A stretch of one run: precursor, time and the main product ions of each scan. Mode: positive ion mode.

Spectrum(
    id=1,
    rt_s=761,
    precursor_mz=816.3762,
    MZ=[107.050,159.080,163.075,189.091,221.083,235.104,265.117,325.138,679.586,816.370],
    RelativeIntensity=[1.4,1.7,3.1,1.8,2.0,2.1,2.2,2.4,18.1,100.0]
)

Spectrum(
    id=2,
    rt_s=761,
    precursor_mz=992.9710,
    MZ=[647.648,929.899,947.899],
    RelativeIntensity=[48.0,9.4,100.0]
)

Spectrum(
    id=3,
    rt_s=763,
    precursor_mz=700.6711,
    MZ=[355.299,384.325,386.342,400.353,401.351,665.594,683.622],
    RelativeIntensity=[4.3,43.0,9.8,7.8,33.4,100.0,37.2]
)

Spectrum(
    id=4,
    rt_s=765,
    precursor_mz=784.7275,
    MZ=[100.113,384.323,386.339,401.348,401.364,403.370,667.613,685.616,724.607,784.729],
    RelativeIntensity=[7.2,16.3,17.3,9.1,6.6,10.9,100.0,25.1,8.1,47.1]
)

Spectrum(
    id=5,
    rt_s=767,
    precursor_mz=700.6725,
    MZ=[384.326,386.343,400.354,401.352,664.590,665.596,683.613],
    RelativeIntensity=[44.3,6.6,5.8,35.0,6.0,100.0,33.8]
)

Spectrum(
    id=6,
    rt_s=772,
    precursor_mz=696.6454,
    MZ=[282.280,355.362,515.188,619.613,637.625,651.651,661.641,678.625,678.650,696.643],
    RelativeIntensity=[33.4,28.1,26.0,100.0,98.3,32.2,33.4,41.8,25.9,73.6]
)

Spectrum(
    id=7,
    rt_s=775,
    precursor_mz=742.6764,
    MZ=[74.099,384.325,386.343,401.350,647.635,663.434,665.600,665.654,683.595,683.646],
    RelativeIntensity=[12.7,34.4,15.2,21.3,89.0,10.2,100.0,19.3,21.4,98.3]
)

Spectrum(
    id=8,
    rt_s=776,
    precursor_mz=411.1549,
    MZ=[40.967,57.069,89.060,133.088,195.029,411.155],
    RelativeIntensity=[14.9,8.8,24.7,26.8,32.5,100.0]
)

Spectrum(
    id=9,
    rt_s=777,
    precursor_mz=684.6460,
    MZ=[384.323,385.326,386.342,401.354,403.370,648.637,666.584,666.619,667.613,684.639],
    RelativeIntensity=[25.1,27.7,44.9,34.0,21.4,53.1,29.7,89.7,100.0,52.7]
)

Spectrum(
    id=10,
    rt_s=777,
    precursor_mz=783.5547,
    MZ=[102.130,646.621,666.603,723.577,723.602,723.625,725.563,725.587,725.611,783.544],
    RelativeIntensity=[23.9,57.3,46.5,100.0,42.1,33.3,18.2,24.3,75.9,18.9]
)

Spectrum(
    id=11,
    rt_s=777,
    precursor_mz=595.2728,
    MZ=[195.041,595.267],
    RelativeIntensity=[4.7,100.0]
)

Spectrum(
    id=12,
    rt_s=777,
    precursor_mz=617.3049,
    MZ=[89.059,195.039,237.081,549.531,595.259,595.373,600.443,617.307],
    RelativeIntensity=[2.1,3.1,6.8,5.2,28.4,5.4,13.6,100.0]
)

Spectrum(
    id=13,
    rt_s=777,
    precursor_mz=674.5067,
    MZ=[358.309,375.336,384.325,401.350,639.581,657.592,657.630,674.516],
    RelativeIntensity=[35.0,22.8,20.8,20.3,100.0,36.6,6.8,19.7]
)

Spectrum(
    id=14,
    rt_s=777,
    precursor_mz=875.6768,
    MZ=[195.036,358.309,381.387,645.627,663.628,663.655,681.647,875.677],
    RelativeIntensity=[13.0,11.0,8.4,63.4,14.5,13.0,100.0,16.7]
)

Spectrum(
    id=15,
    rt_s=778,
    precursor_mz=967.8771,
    MZ=[384.326,401.352,665.595,667.613,683.606,949.865,967.876],
    RelativeIntensity=[24.8,29.4,100.0,16.0,12.3,19.3,97.3]
)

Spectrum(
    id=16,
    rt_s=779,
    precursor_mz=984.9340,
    MZ=[384.325,401.351,665.595,666.597,667.610,683.601,949.860,967.875],
    RelativeIntensity=[16.9,22.4,83.2,17.1,6.7,11.7,17.4,100.0]
)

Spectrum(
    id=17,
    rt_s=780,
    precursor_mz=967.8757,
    MZ=[384.324,401.350,665.595,667.609,683.604,949.866,967.875],
    RelativeIntensity=[23.8,27.9,100.0,8.0,15.1,20.7,95.1]
)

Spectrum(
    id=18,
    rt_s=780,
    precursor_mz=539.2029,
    MZ=[224.059,282.054,283.049,284.053,328.963,417.026,418.040,506.099,522.135,539.202],
    RelativeIntensity=[6.5,14.6,26.3,17.5,11.8,6.9,11.8,16.3,8.3,100.0]
)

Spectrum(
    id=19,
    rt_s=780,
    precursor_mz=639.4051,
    MZ=[310.304,339.322,358.294,358.308,358.322,383.402,384.324,384.336,621.617,639.403],
    RelativeIntensity=[4.2,2.9,2.2,7.5,1.9,3.5,3.9,7.0,18.7,100.0]
)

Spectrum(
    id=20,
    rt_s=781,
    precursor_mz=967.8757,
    MZ=[384.324,401.352,665.595,667.611,683.605,949.861,967.875],
    RelativeIntensity=[25.5,27.0,100.0,7.3,14.8,18.0,96.2]
)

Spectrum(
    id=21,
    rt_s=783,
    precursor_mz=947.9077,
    MZ=[364.354,381.386,645.624,647.642,663.631,929.890,947.907],
    RelativeIntensity=[4.3,12.2,69.8,7.8,12.1,10.2,100.0]
)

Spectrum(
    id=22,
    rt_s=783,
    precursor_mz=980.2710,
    MZ=[207.035,221.082,281.052,341.020,355.071,381.388,429.083,503.111,645.631,980.276],
    RelativeIntensity=[3.6,8.8,22.5,9.9,16.8,3.5,26.1,19.8,14.0,100.0]
)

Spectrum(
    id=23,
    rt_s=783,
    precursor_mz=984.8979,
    MZ=[384.326,401.352,665.597,666.598,667.609,683.608,949.869,966.860,967.879],
    RelativeIntensity=[18.8,23.5,79.7,28.0,6.8,9.3,12.9,6.1,100.0]
)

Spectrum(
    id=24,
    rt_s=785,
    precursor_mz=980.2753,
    MZ=[207.031,221.084,281.049,295.102,341.018,355.068,415.035,429.087,503.105,980.271],
    RelativeIntensity=[2.7,8.4,19.0,2.9,10.8,17.5,5.3,23.1,17.2,100.0]
)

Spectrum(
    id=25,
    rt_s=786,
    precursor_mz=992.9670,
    MZ=[645.627,663.632,929.903,947.904],
    RelativeIntensity=[42.5,9.7,5.2,100.0]
)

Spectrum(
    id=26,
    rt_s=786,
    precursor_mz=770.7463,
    MZ=[74.098,102.128,122.096,381.300,645.604,645.638,665.649,666.598,697.655,770.740],
    RelativeIntensity=[39.4,25.0,7.0,10.9,7.6,20.8,36.5,10.6,21.6,100.0]
)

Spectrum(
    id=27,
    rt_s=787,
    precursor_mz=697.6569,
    MZ=[105.070,381.373,386.340,403.368,414.369,431.400,620.597,638.611,661.613,697.652],
    RelativeIntensity=[12.1,9.6,51.8,18.6,54.4,27.4,7.9,9.0,17.2,100.0]
)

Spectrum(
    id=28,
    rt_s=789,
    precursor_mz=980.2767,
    MZ=[207.033,221.085,281.051,341.018,355.071,415.038,429.089,503.106,963.249,980.274],
    RelativeIntensity=[2.8,7.8,18.0,9.5,16.4,5.9,21.8,15.8,3.1,100.0]
)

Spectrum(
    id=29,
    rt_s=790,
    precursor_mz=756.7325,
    MZ=[386.341,403.374,414.369,639.578,647.626,657.590,665.630,683.657,697.660,698.657],
    RelativeIntensity=[45.8,18.4,32.9,29.9,13.0,12.7,7.7,27.5,100.0,12.0]
)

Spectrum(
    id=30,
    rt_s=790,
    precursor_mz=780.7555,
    MZ=[364.354,381.384,381.408,645.624,663.641,681.652,723.597],
    RelativeIntensity=[6.5,23.0,4.6,100.0,26.4,96.8,18.7]
)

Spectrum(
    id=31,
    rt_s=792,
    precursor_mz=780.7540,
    MZ=[364.354,381.383,645.586,645.626,663.630,681.647,681.694,723.599],
    RelativeIntensity=[9.0,17.4,6.6,100.0,32.7,74.5,11.0,12.0]
)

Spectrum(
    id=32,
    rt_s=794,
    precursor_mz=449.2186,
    MZ=[86.098,107.051,119.049,120.051,184.104,329.161,329.195],
    RelativeIntensity=[30.1,6.7,14.2,21.3,26.4,35.3,100.0]
)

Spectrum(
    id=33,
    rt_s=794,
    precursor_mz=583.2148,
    MZ=[73.065,195.038,300.296,353.155,371.057,413.193,498.173,498.199,515.216,583.211],
    RelativeIntensity=[7.3,41.9,19.8,10.7,22.0,46.4,12.7,82.9,32.4,100.0]
)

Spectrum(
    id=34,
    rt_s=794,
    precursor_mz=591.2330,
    MZ=[173.087,292.228,304.265,307.315,346.306,409.197,533.210,574.286,574.399,591.236],
    RelativeIntensity=[24.6,9.4,29.7,21.2,22.5,13.3,17.7,100.0,13.2,96.2]
)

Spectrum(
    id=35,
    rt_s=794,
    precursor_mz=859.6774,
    MZ=[158.155,159.154,195.036,381.382,647.640,647.677,665.646,723.597,723.620,859.666],
    RelativeIntensity=[23.0,7.7,36.9,9.6,100.0,7.8,72.3,25.2,7.7,48.3]
)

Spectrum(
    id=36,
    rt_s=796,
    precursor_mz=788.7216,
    MZ=[88.114,401.350,665.588,683.603,693.608,693.629,693.652,703.604,703.628,703.656],
    RelativeIntensity=[19.2,25.9,55.6,45.1,25.5,25.5,34.0,68.6,40.0,100.0]
)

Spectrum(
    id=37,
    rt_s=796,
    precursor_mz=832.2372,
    MZ=[147.063,207.031,221.090,281.053,341.033,355.072,503.103,577.109,701.630,832.244],
    RelativeIntensity=[9.5,4.5,11.6,26.2,26.0,100.0,7.0,16.9,4.1,31.5]
)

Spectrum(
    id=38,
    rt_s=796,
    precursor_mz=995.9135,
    MZ=[384.314,401.347,414.372,431.392,667.612,667.637,695.643,977.868,977.910,995.903],
    RelativeIntensity=[5.7,8.2,13.5,8.6,9.9,5.2,83.4,6.0,14.2,100.0]
)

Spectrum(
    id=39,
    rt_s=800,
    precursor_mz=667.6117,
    MZ=[105.070,382.392,383.395,384.325,384.404,386.343,401.351,403.363,649.649,667.613],
    RelativeIntensity=[5.4,10.2,6.6,22.5,10.4,44.6,18.8,19.1,100.0,95.6]
)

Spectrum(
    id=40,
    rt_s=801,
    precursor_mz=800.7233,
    MZ=[384.329,401.349,647.643,665.593,665.628,683.590,683.623,701.608,701.640,800.726],
    RelativeIntensity=[34.0,25.1,6.8,100.0,19.5,11.4,13.3,35.1,16.0,33.4]
)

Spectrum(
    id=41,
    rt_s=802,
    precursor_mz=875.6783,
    MZ=[195.034,384.321,645.604,645.632,663.602,663.633,665.587,665.625,681.631,681.661],
    RelativeIntensity=[41.3,12.6,38.5,44.7,12.4,41.3,10.3,16.5,100.0,58.3]
)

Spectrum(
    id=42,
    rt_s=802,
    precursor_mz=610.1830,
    MZ=[73.048,147.066,221.084,266.997,281.049,326.969,355.068,371.092,400.981,610.181],
    RelativeIntensity=[8.2,14.9,22.6,29.6,21.0,5.3,100.0,8.4,10.2,70.6]
)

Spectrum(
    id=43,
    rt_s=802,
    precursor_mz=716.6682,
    MZ=[358.319,375.338,384.330,386.344,401.353,639.583,657.590,667.616,699.657,716.666],
    RelativeIntensity=[39.4,13.7,26.0,20.9,20.3,100.0,27.2,48.0,15.2,23.7]
)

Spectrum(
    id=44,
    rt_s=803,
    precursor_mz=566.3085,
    MZ=[107.051,145.062,147.080,163.076,189.087,195.037,282.282,310.309,395.180,566.303],
    RelativeIntensity=[39.5,34.5,37.1,54.9,31.5,42.7,36.9,57.2,30.4,100.0]
)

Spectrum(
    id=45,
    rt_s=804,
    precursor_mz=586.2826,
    MZ=[107.051,133.063,133.085,163.071,163.081,177.113,195.033,551.260,569.408,569.444],
    RelativeIntensity=[19.3,21.5,51.0,11.9,26.8,27.9,32.5,21.9,100.0,44.5]
)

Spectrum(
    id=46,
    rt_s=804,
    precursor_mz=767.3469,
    MZ=[102.131,395.177,595.264,666.667,707.591,709.605,767.344],
    RelativeIntensity=[4.1,13.2,2.7,1.9,5.9,3.9,100.0]
)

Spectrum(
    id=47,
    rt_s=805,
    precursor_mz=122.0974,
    MZ=[53.040,65.039,77.039,79.055,80.050,81.069,106.064,107.072,120.079,122.095],
    RelativeIntensity=[8.2,4.4,43.9,50.9,5.8,6.2,35.0,25.1,8.5,100.0]
)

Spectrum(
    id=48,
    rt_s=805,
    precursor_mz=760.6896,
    MZ=[384.328,401.353,665.599,683.606,701.617,760.679],
    RelativeIntensity=[43.1,32.3,100.0,16.4,46.1,12.4]
)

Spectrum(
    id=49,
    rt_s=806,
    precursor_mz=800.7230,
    MZ=[100.117,355.296,384.325,401.355,665.593,683.559,683.612,701.596,701.623,800.730],
    RelativeIntensity=[5.2,5.9,71.2,39.7,100.0,6.2,15.1,30.7,41.3,22.1]
)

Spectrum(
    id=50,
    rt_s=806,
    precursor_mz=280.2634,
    MZ=[46.068,57.076,58.077,81.074,93.035,97.065,99.046,121.027,149.023,150.030],
    RelativeIntensity=[18.6,8.2,8.4,14.7,31.7,13.5,8.2,21.1,100.0,60.4]
)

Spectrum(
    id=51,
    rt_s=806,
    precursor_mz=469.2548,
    MZ=[111.043,329.173,469.250],
    RelativeIntensity=[3.0,10.2,100.0]
)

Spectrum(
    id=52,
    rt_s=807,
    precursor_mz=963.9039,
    MZ=[364.353,381.389,645.624,645.681,663.622,663.645,945.874,945.922,963.896],
    RelativeIntensity=[2.1,5.0,50.4,2.8,5.6,5.6,14.5,5.6,100.0]
)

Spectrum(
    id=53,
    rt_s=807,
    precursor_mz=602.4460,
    MZ=[71.091,89.056,89.062,133.089,177.110,215.202,244.825,265.169,585.290,585.418],
    RelativeIntensity=[13.5,7.6,7.6,30.8,14.2,11.7,4.2,17.4,12.9,100.0]
)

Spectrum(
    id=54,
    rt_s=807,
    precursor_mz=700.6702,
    MZ=[355.299,384.327,401.353,664.577,665.597,683.610],
    RelativeIntensity=[4.8,47.5,38.5,5.7,100.0,32.3]
)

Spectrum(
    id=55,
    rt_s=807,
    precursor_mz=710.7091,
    MZ=[381.386,383.396,383.415,637.605,647.641,665.651,674.655],
    RelativeIntensity=[13.3,13.7,4.1,7.7,100.0,62.5,11.5]
)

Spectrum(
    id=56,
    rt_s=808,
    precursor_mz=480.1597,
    MZ=[87.046,105.071,107.968,133.066,147.081,381.295,395.190],
    RelativeIntensity=[5.6,6.2,6.3,10.4,10.1,5.9,100.0]
)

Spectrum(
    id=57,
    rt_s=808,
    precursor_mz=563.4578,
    MZ=[94.064,173.080,276.229,282.271,282.292,318.283,345.152,360.326,546.242,546.270],
    RelativeIntensity=[10.5,18.9,75.5,12.1,8.1,17.1,26.8,100.0,58.7,16.8]
)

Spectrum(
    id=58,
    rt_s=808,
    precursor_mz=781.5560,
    MZ=[646.638,664.654,681.639,682.651,723.600,723.646,781.562],
    RelativeIntensity=[27.8,9.5,7.3,26.9,100.0,7.5,8.5]
)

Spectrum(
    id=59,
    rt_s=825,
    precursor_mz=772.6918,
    MZ=[384.328,386.342,414.370,665.584,685.628,687.636,695.644,704.613,713.664,772.687],
    RelativeIntensity=[21.6,15.5,20.5,21.1,15.6,29.7,100.0,15.0,22.7,66.4]
)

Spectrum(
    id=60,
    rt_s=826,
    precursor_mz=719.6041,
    MZ=[384.325,385.330,401.351,402.354,666.599,684.605,702.619,719.606],
    RelativeIntensity=[19.1,26.9,14.4,19.8,100.0,19.6,53.0,4.1]
)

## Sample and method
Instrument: TripleTOF 5600
Study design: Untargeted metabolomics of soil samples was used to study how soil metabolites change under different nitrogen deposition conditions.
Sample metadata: run type: pooled QC; method: positive mode, TripleTOF 5600
Title: Nitrogen deposition soil samples
